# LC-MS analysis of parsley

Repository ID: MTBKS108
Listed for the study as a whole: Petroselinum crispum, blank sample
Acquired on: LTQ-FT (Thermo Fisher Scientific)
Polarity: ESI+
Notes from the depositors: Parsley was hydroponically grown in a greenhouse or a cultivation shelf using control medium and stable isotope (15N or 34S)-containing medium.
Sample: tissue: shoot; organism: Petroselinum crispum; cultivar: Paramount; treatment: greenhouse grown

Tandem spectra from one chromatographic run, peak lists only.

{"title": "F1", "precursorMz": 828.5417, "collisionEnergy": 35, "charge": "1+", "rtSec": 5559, "ms2": [[329.1507, 7], [405.4329, 5], [520.5139, 6], [548.4524, 8], [584.4521, 4], [600.9359, 4], [623.9954, 5], [769.5306, 5], [770.4608, 8], [779.3332, 5], [784.1554, 8], [796.4047, 100], [809.7112, 8], [810.4932, 9]]}

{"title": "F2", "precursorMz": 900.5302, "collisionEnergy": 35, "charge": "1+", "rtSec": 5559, "ms2": [[254.9542, 20], [327.2299, 51], [333.2596, 41], [355.0201, 37], [381.2152, 41], [400.8706, 41], [433.3906, 22], [547.3730, 38], [569.4415, 30], [577.5104, 31], [641.1156, 27], [659.4137, 30], [671.6567, 56], [703.3729, 27], [759.6855, 40], [813.6524, 19], [841.8781, 70], [848.2104, 48], [857.2585, 56], [868.3975, 36], [869.7876, 100], [883.4935, 34]]}

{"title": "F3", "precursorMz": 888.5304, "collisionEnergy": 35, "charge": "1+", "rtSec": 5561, "ms2": [[335.3040, 5], [376.9353, 5], [419.4001, 10], [455.3810, 8], [511.4109, 7], [529.5138, 100], [547.2576, 5], [571.6055, 5], [637.1980, 7], [637.8027, 5], [639.6830, 6], [655.5502, 13], [666.0101, 5], [673.2944, 58], [673.9691, 15], [687.3839, 7], [691.0902, 12], [742.1025, 8], [830.5792, 8], [835.4929, 5], [857.7526, 4], [861.1370, 7]]}

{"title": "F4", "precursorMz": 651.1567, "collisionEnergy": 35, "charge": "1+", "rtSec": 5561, "ms2": [[271.0815, 100], [433.0363, 6], [519.1088, 67]]}

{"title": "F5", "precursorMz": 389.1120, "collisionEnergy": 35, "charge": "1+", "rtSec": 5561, "ms2": [[135.0321, 20], [136.9196, 35], [165.0503, 9], [170.9447, 10], [239.9997, 10], [255.1870, 14], [259.1730, 13], [290.1867, 10], [295.3353, 12], [297.1567, 27], [312.0992, 19], [315.0636, 10], [321.1624, 16], [329.2556, 39], [331.3838, 12], [343.2221, 32], [348.4140, 11], [353.2251, 28], [355.3307, 65], [357.1028, 15], [371.1273, 100], [372.0493, 21]]}

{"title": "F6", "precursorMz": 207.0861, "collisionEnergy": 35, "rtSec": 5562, "ms2": [[68.9402, 4], [89.0166, 14], [111.0277, 9], [122.9654, 6], [128.8811, 25], [132.9510, 29], [145.0662, 17], [146.9709, 23], [149.1613, 5], [150.9887, 65], [176.0673, 10], [177.1374, 5], [189.0456, 100]]}

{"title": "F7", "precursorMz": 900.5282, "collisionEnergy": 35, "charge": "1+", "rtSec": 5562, "ms2": [[277.3130, 56], [381.3598, 34], [417.0067, 58], [429.3823, 53], [448.9645, 40], [465.4590, 34], [479.3198, 39], [513.9158, 33], [539.4473, 54], [583.0525, 38], [629.4636, 64], [659.4379, 88], [664.5912, 45], [687.4367, 40], [697.4478, 40], [707.2824, 66], [719.8862, 46], [788.3047, 58], [827.4827, 100], [833.3374, 52], [865.2621, 34], [870.7793, 38]]}

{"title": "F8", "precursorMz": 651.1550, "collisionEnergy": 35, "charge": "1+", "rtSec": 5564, "ms2": [[271.1138, 100], [433.1628, 5], [519.1196, 65], [565.0198, 4]]}

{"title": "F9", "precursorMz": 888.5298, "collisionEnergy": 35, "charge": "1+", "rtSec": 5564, "ms2": [[335.3022, 7], [351.1775, 15], [372.1118, 15], [421.3168, 12], [511.4982, 25], [527.7889, 7], [529.3938, 100], [546.0852, 12], [547.2825, 15], [570.6663, 14], [637.5965, 13], [673.3861, 67], [687.9578, 11], [691.4114, 13], [708.8859, 16], [742.6656, 10], [814.4609, 9], [835.2252, 8], [852.2064, 11], [853.1778, 10], [869.9664, 16], [870.5826, 25]]}

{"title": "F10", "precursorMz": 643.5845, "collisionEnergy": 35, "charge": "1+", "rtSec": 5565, "ms2": [[222.9939, 18], [267.1664, 18], [269.3168, 16], [297.2609, 25], [301.1303, 34], [317.2232, 36], [325.3248, 25], [353.2429, 25], [383.4591, 24], [391.3920, 33], [425.2975, 29], [555.2253, 27], [556.5844, 20], [557.3967, 45], [569.5861, 34], [581.5414, 18], [583.1714, 32], [583.8720, 26], [597.2226, 42], [599.0525, 19], [625.5699, 100], [626.4438, 52]]}

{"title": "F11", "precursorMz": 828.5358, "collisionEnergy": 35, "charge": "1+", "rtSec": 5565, "ms2": [[309.1176, 63], [327.0394, 16], [336.1873, 16], [384.9182, 14], [407.1347, 43], [425.3254, 16], [443.3983, 16], [475.3414, 34], [503.1612, 43], [520.7646, 22], [522.8371, 18], [547.1307, 16], [589.7077, 16], [655.7443, 35], [673.3474, 26], [678.3283, 16], [741.5821, 32], [743.2911, 16], [755.1152, 38], [763.3509, 18], [797.4056, 100], [811.2668, 86]]}

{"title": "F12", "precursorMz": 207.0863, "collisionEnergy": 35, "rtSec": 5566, "ms2": [[68.9069, 4], [82.9834, 7], [88.8728, 12], [110.9744, 7], [122.9816, 10], [128.9392, 26], [133.0014, 47], [144.9914, 18], [146.9475, 21], [149.0375, 7], [151.0703, 81], [161.1134, 5], [164.9186, 6], [176.0946, 15], [177.1074, 6], [179.0282, 5], [189.0628, 100]]}

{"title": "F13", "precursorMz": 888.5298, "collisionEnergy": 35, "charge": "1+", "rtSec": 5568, "ms2": [[367.1124, 14], [381.4662, 8], [404.4688, 10], [413.5006, 18], [425.3049, 13], [519.0535, 21], [528.8785, 25], [529.5316, 16], [537.4026, 7], [600.2777, 16], [640.4571, 15], [643.6258, 11], [654.9608, 27], [673.2914, 100], [691.1548, 52], [691.8816, 17], [705.1542, 11], [724.3182, 16], [747.4932, 17], [754.4725, 21], [852.3873, 18], [870.5284, 22]]}

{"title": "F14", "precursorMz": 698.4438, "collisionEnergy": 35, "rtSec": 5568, "ms2": [[317.2416, 11], [344.8460, 8], [347.2479, 10], [396.0894, 7], [409.2764, 13], [443.0360, 8], [447.2036, 11], [468.4333, 9], [501.2740, 100], [550.3264, 9], [566.3353, 20], [600.2498, 10], [631.5910, 7], [638.6820, 8], [645.7046, 23], [652.1703, 28], [662.9818, 32], [665.2323, 9], [670.1538, 9], [679.7314, 9], [680.5433, 26], [688.9012, 8]]}

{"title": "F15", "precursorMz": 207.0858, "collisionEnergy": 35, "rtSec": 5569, "ms2": [[68.9380, 10], [89.0169, 19], [111.0948, 7], [123.0623, 6], [128.8895, 33], [132.9812, 49], [144.9085, 23], [146.8786, 22], [148.9704, 6], [151.0030, 78], [163.0810, 5], [164.9157, 5], [176.2016, 9], [177.1616, 7], [179.0473, 5], [189.0690, 100]]}

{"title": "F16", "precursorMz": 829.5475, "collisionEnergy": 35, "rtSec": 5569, "ms2": [[339.2650, 22], [359.0273, 11], [395.1934, 20], [475.5755, 15], [503.1080, 35], [523.4708, 14], [527.3055, 28], [596.2477, 11], [603.5062, 20], [614.3361, 16], [671.1793, 22], [683.1441, 15], [697.6790, 24], [699.4304, 27], [764.5918, 19], [769.5714, 41], [772.5229, 14], [783.4506, 30], [785.3787, 13], [797.3504, 100], [797.9722, 50], [811.0045, 30]]}

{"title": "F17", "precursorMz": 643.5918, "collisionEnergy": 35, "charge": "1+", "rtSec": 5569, "ms2": [[240.9948, 16], [253.2203, 18], [280.9820, 23], [353.0904, 26], [361.9614, 19], [363.2084, 22], [364.7362, 16], [396.4111, 18], [411.1096, 22], [427.1431, 15], [455.2355, 16], [458.8563, 18], [469.5032, 15], [483.2999, 16], [501.4816, 21], [511.1178, 19], [512.2830, 29], [583.3079, 23], [584.4354, 23], [595.7321, 18], [611.3160, 28], [625.4121, 100]]}

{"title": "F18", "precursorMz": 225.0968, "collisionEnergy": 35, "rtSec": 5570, "ms2": [[104.9741, 5], [113.0451, 4], [122.9605, 4], [136.9944, 6], [147.1395, 6], [154.9490, 5], [165.0965, 13], [167.1575, 9], [169.2034, 7], [179.0889, 11], [183.0243, 31], [184.0116, 55], [189.1756, 31], [197.1295, 9], [207.0562, 100], [208.1104, 8], [209.0844, 23]]}

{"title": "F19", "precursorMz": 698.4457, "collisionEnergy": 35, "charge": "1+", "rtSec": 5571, "ms2": [[233.0948, 8], [269.1480, 11], [336.8339, 11], [351.0312, 10], [355.9982, 7], [385.3257, 7], [495.3713, 7], [501.2993, 100], [519.3881, 8], [525.3456, 14], [564.3287, 8], [568.4297, 13], [597.5371, 8], [631.2330, 12], [638.4683, 8], [643.7149, 8], [645.3958, 35], [652.2127, 8], [654.4042, 9], [662.7060, 11], [664.2704, 8], [680.7441, 11]]}

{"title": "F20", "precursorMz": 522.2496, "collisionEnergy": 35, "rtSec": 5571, "ms2": [[196.9944, 11], [271.3405, 9], [292.3609, 8], [296.3093, 18], [316.3305, 8], [340.9438, 7], [372.3204, 8], [384.2920, 6], [390.4375, 5], [416.0014, 6], [420.0502, 5], [434.4966, 5], [436.4434, 6], [449.3119, 7], [462.4244, 5], [464.2557, 8], [470.8817, 7], [476.3505, 9], [487.3232, 7], [503.6724, 27], [504.4460, 100], [505.1140, 53]]}

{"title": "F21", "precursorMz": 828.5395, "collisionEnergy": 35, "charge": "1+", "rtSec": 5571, "ms2": [[268.9394, 8], [421.4447, 13], [480.8724, 17], [495.0642, 9], [509.1346, 6], [521.4562, 8], [549.2380, 9], [578.6165, 7], [611.1709, 6], [627.4777, 9], [644.9218, 10], [647.4446, 10], [669.8023, 6], [671.4506, 8], [741.5069, 12], [765.3019, 8], [769.5302, 32], [771.9725, 7], [785.5297, 22], [797.3890, 100], [811.0129, 9], [811.8110, 9]]}

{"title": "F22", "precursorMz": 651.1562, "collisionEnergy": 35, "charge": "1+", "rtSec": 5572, "ms2": [[271.1403, 97], [272.1054, 100], [433.3378, 6], [519.0659, 23], [520.1163, 75], [566.0340, 8], [633.4293, 10], [634.3168, 7]]}

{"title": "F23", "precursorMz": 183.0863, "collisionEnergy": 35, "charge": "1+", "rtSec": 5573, "ms2": [[128.9975, 11], [146.9869, 64], [164.9645, 100]]}

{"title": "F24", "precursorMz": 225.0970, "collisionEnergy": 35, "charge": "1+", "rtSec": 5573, "ms2": [[99.9510, 6], [104.8973, 7], [113.1214, 5], [147.0797, 9], [165.0977, 18], [167.0939, 5], [169.1081, 8], [179.0368, 21], [183.0667, 31], [183.9873, 51], [189.0572, 20], [197.1673, 15], [206.9586, 100], [208.1332, 13], [208.9501, 18], [210.0669, 6]]}

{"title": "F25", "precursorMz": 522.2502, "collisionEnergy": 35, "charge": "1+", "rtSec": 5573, "ms2": [[261.0190, 8], [267.2834, 6], [268.2925, 8], [270.2925, 14], [296.2302, 8], [337.1669, 5], [358.2674, 13], [380.4186, 5], [394.2347, 5], [434.9998, 7], [438.3341, 6], [440.9528, 10], [447.2379, 6], [448.1198, 6], [449.1941, 5], [453.7256, 10], [478.3062, 6], [486.5090, 12], [503.6959, 30], [504.3571, 83], [505.1500, 100], [507.5996, 5]]}

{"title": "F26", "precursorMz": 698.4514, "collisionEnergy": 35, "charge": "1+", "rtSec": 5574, "ms2": [[269.2131, 4], [398.1791, 4], [439.3542, 4], [453.2705, 4], [472.2648, 4], [474.6801, 6], [491.3196, 10], [501.3914, 100], [503.0703, 5], [540.8878, 5], [564.4335, 5], [568.3958, 14], [627.5290, 5], [638.3675, 6], [639.6580, 7], [645.2715, 30], [652.3581, 9], [663.1846, 43], [670.1632, 7], [679.6293, 13], [680.2338, 11], [681.5063, 12]]}

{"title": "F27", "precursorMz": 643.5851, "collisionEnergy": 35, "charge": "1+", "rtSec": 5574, "ms2": [[280.1718, 20], [307.2655, 24], [336.9813, 22], [345.0671, 32], [353.0790, 29], [381.4213, 23], [395.2838, 33], [410.8926, 44], [453.2592, 46], [454.8679, 28], [458.2449, 32], [467.3558, 30], [477.7310, 21], [482.2703, 27], [483.4154, 27], [513.1521, 32], [553.0030, 25], [583.4232, 28], [598.6337, 41], [607.6037, 35], [612.0295, 37], [625.3281, 100]]}

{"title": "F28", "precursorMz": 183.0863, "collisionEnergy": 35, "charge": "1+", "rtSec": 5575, "ms2": [[68.8870, 4], [128.9424, 11], [146.9893, 65], [164.9252, 100]]}

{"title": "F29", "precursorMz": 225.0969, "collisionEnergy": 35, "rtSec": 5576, "ms2": [[104.9880, 10], [122.9915, 5], [146.9596, 4], [151.1716, 5], [165.0813, 6], [167.1014, 9], [169.0845, 11], [179.0572, 8], [183.1681, 21], [183.9642, 67], [189.1174, 22], [193.0865, 5], [197.1527, 12], [206.9996, 100], [208.0797, 7], [209.1598, 5]]}

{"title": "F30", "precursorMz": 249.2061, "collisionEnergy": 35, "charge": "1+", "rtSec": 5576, "ms2": [[100.9415, 8], [114.8620, 35], [116.9396, 15], [173.0850, 100], [174.9446, 10], [231.0047, 16]]}

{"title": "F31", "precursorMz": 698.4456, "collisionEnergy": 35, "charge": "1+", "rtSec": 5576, "ms2": [[328.3009, 6], [341.0808, 13], [380.1967, 5], [445.9985, 6], [448.0314, 6], [501.4186, 100], [517.2940, 8], [519.4004, 6], [569.5473, 6], [585.4639, 8], [608.5236, 8], [627.5680, 7], [634.8848, 13], [639.7485, 8], [645.4078, 38], [649.4547, 7], [654.6578, 8], [663.3958, 21], [670.4363, 7], [674.8819, 10], [679.5116, 15], [680.8105, 26]]}

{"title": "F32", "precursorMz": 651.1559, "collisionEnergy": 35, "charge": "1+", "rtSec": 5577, "ms2": [[270.9986, 100], [272.0558, 84], [476.1340, 4], [519.2563, 30], [520.2203, 82], [566.2078, 5], [591.3897, 6], [633.4417, 8], [634.4169, 7]]}

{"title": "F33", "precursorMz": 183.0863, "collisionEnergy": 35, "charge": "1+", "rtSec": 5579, "ms2": [[129.0474, 11], [146.9884, 65], [164.9779, 100]]}

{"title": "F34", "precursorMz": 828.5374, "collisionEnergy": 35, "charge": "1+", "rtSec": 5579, "ms2": [[254.8340, 6], [387.0974, 4], [457.8135, 5], [502.3594, 11], [520.5719, 13], [548.2842, 9], [555.5848, 7], [613.1495, 10], [626.3468, 5], [637.7608, 4], [666.6135, 5], [697.3969, 9], [722.7578, 5], [770.2165, 8], [793.5268, 6], [796.4052, 100], [810.6085, 6]]}

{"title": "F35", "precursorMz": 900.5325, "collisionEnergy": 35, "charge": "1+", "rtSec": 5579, "ms2": [[261.1878, 20], [268.0973, 20], [279.9861, 38], [362.3220, 27], [409.2383, 47], [420.3239, 31], [473.9921, 21], [485.9525, 21], [526.2756, 21], [538.3663, 41], [592.4719, 50], [626.3599, 33], [627.6178, 42], [657.4940, 20], [661.0670, 21], [720.5637, 25], [738.6260, 29], [864.3851, 62], [868.5321, 24], [871.4183, 100], [882.5512, 38], [883.3707, 66]]}

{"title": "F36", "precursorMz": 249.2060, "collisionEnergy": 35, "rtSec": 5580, "ms2": [[116.9832, 14], [172.9786, 100], [174.9050, 8], [190.9430, 4], [231.1373, 12]]}

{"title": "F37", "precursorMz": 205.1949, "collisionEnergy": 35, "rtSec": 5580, "ms2": [[80.9749, 6], [95.0362, 29], [106.9885, 10], [108.9804, 41], [121.0677, 39], [123.0705, 19], [135.0156, 59], [149.0316, 100], [163.1020, 21], [177.0922, 4]]}

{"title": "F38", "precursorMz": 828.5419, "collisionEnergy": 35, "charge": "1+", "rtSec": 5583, "ms2": [[326.1545, 4], [393.2396, 4], [463.4705, 5], [468.2339, 4], [481.2676, 5], [520.4771, 5], [548.5640, 22], [565.5551, 7], [648.4318, 14], [666.3071, 14], [682.1107, 7], [700.6620, 5], [731.2619, 6], [733.3408, 5], [747.1279, 4], [768.4282, 9], [779.2159, 7], [782.4922, 8], [796.4919, 100]]}

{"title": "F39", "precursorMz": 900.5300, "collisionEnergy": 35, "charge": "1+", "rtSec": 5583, "ms2": [[310.9318, 42], [347.4144, 21], [453.1198, 19], [480.7448, 19], [494.9284, 16], [503.1959, 18], [522.3226, 18], [528.4350, 20], [556.1353, 43], [563.5627, 47], [564.9329, 22], [651.2921, 39], [734.7980, 35], [736.7783, 45], [738.1701, 100], [798.1705, 23], [814.1933, 21], [842.2376, 32], [854.8334, 37], [864.5329, 43], [871.2885, 47], [883.3968, 43]]}

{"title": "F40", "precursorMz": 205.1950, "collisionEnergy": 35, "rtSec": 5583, "ms2": [[80.9817, 5], [95.0337, 32], [106.9486, 11], [109.0598, 38], [121.0076, 39], [123.0859, 23], [135.0591, 58], [149.0262, 100], [163.0657, 23], [177.1324, 6]]}

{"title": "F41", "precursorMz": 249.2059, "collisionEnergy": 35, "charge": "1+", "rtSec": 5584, "ms2": [[100.9077, 5], [114.9580, 32], [116.9776, 15], [173.0011, 100], [174.9569, 14], [190.9981, 5], [230.9836, 18]]}

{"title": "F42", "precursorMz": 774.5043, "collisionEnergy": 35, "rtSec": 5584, "ms2": [[261.0712, 31], [267.0781, 61], [304.0656, 44], [344.1906, 36], [375.3038, 33], [397.2130, 37], [402.3880, 47], [493.2888, 34], [521.4592, 29], [527.5336, 77], [545.4426, 59], [552.1382, 43], [570.3472, 38], [575.7165, 53], [590.7949, 31], [670.8760, 95], [700.5801, 38], [716.3938, 60], [727.4291, 72], [728.9843, 53], [755.8661, 100], [756.5947, 43]]}

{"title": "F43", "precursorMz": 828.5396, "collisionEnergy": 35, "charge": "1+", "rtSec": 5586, "ms2": [[351.2747, 5], [408.8915, 8], [423.1064, 5], [479.3340, 4], [502.2900, 5], [520.3093, 8], [551.9513, 6], [566.3267, 4], [628.4457, 5], [645.3440, 7], [681.4152, 8], [796.4866, 100]]}

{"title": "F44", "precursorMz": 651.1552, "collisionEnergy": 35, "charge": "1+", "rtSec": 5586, "ms2": [[271.0738, 100], [433.1534, 4], [519.2222, 55], [565.0594, 5]]}

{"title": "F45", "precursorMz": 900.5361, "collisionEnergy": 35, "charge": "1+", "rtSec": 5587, "ms2": [[313.1478, 47], [339.0545, 84], [367.0572, 99], [371.0906, 40], [384.0792, 78], [396.1158, 95], [405.0127, 100], [480.2045, 74], [498.0019, 84], [528.3986, 60], [563.6362, 41], [608.0222, 41], [647.8126, 66], [676.9937, 71], [687.9462, 68], [702.3760, 87], [716.1330, 47], [737.4760, 51], [780.6129, 77], [840.4638, 99], [881.6635, 56], [883.5366, 79]]}

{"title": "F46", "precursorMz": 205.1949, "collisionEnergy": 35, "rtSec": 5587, "ms2": [[81.0246, 7], [93.0099, 4], [94.9364, 33], [107.0327, 11], [109.0914, 41], [121.0532, 37], [123.0110, 22], [135.0525, 55], [149.0779, 100], [163.1076, 25], [177.1532, 5]]}

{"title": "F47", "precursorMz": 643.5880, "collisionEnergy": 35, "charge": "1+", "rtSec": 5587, "ms2": [[267.0029, 30], [310.8491, 84], [313.1839, 21], [324.3921, 20], [339.2307, 40], [353.4125, 31], [383.3323, 19], [403.2622, 40], [423.0554, 23], [450.9778, 23], [481.0181, 23], [487.4072, 51], [512.7554, 19], [513.6230, 29], [555.1633, 27], [569.3929, 68], [570.5920, 19], [594.2830, 31], [611.0754, 100], [612.2745, 24], [625.2534, 66], [626.3832, 38]]}

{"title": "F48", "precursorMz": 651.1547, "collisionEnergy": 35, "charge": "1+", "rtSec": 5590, "ms2": [[271.0441, 100], [433.1265, 5], [519.0263, 68], [565.0486, 5]]}

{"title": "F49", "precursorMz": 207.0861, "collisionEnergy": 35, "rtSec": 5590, "ms2": [[68.9316, 6], [89.0101, 11], [111.0121, 7], [119.0995, 4], [123.0567, 17], [128.9432, 20], [132.9920, 50], [136.0038, 5], [137.1146, 5], [145.0212, 16], [147.0247, 23], [149.0426, 8], [150.0506, 9], [151.1012, 65], [161.1070, 5], [163.0925, 5], [165.0807, 5], [165.9687, 6], [176.1398, 10], [179.1763, 6], [189.0778, 100]]}

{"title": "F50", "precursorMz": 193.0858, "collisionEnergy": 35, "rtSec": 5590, "ms2": [[160.9582, 100]]}

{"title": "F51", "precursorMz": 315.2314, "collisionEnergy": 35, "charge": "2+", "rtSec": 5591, "ms2": [[119.0271, 6], [133.0322, 10], [151.0157, 27], [171.1720, 4], [173.0916, 88], [175.1110, 100], [255.0981, 7], [265.1752, 12], [283.1515, 46], [296.6404, 8], [297.2855, 16]]}

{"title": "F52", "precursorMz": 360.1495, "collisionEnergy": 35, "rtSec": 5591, "ms2": [[115.0878, 9], [199.7978, 6], [203.1416, 4], [206.9289, 10], [209.1492, 5], [279.0645, 6], [297.1645, 8], [310.7978, 8], [324.7374, 19], [328.9470, 4], [332.3696, 6], [341.3786, 100], [342.2790, 66], [343.0332, 33], [345.1692, 17], [351.2821, 11]]}

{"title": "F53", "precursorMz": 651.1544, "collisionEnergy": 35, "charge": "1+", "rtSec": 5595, "ms2": [[271.0305, 100], [433.0687, 6], [519.1176, 70], [565.2151, 5]]}

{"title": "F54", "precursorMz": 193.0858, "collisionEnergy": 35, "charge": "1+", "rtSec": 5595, "ms2": [[160.9925, 100]]}

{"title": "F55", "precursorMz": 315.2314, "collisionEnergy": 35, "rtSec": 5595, "ms2": [[119.0414, 5], [123.1239, 4], [133.0562, 12], [151.0776, 32], [171.0987, 6], [173.1027, 100], [175.0730, 94], [205.1721, 5], [255.1518, 5], [265.1692, 15], [282.7092, 6], [283.3199, 34], [297.1246, 15]]}

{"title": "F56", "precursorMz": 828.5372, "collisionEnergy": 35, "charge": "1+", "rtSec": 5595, "ms2": [[362.2436, 7], [395.1311, 9], [467.4239, 13], [475.3515, 19], [477.4402, 8], [502.3715, 11], [507.4259, 7], [576.7327, 8], [603.5654, 18], [615.4329, 9], [646.7437, 7], [657.5048, 13], [659.4311, 8], [699.6371, 10], [729.7302, 16], [748.4283, 10], [755.1147, 17], [769.6277, 21], [797.5319, 100], [809.9930, 8], [811.3308, 47], [812.6741, 9]]}

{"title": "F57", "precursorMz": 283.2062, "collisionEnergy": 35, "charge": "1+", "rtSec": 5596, "ms2": [[157.1252, 7], [171.0549, 7], [195.0353, 4], [209.1366, 33], [213.0893, 6], [223.1057, 49], [225.2139, 75], [227.0365, 5], [237.0790, 9], [241.1625, 5], [247.2774, 5], [254.9854, 4], [265.2147, 100]]}

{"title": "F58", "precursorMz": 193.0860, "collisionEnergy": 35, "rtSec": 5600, "ms2": [[160.9673, 100]]}

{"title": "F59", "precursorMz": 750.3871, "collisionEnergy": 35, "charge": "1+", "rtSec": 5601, "ms2": [[570.3657, 17], [588.2352, 100]]}

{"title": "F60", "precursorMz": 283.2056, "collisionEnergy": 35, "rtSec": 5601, "ms2": [[119.0088, 4], [120.9704, 5], [145.0762, 4], [157.1181, 8], [159.0706, 5], [169.0175, 5], [170.9482, 11], [195.0270, 5], [209.1374, 37], [210.9905, 8], [213.0413, 8], [223.0602, 64], [225.2755, 90], [227.2009, 8], [237.1296, 7], [239.0805, 5], [241.1263, 7], [247.2363, 5], [255.1693, 5], [265.2343, 100]]}

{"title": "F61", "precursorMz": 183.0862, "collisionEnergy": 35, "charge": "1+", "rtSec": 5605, "ms2": [[128.9545, 10], [146.9732, 60], [164.9890, 100]]}

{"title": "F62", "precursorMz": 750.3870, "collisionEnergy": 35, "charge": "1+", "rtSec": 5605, "ms2": [[570.3762, 21], [588.3134, 100]]}

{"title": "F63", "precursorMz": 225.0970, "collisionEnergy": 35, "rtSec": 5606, "ms2": [[94.9680, 6], [105.0164, 6], [108.9076, 4], [113.1069, 5], [122.9906, 7], [141.0462, 6], [142.9724, 5], [147.0194, 10], [165.0532, 9], [166.9219, 4], [169.1193, 29], [179.0695, 9], [183.0720, 96], [183.9258, 81], [189.0968, 25], [192.9498, 5], [195.0531, 5], [197.2315, 26], [207.0483, 100], [208.1662, 13], [209.0496, 14], [210.0750, 37]]}
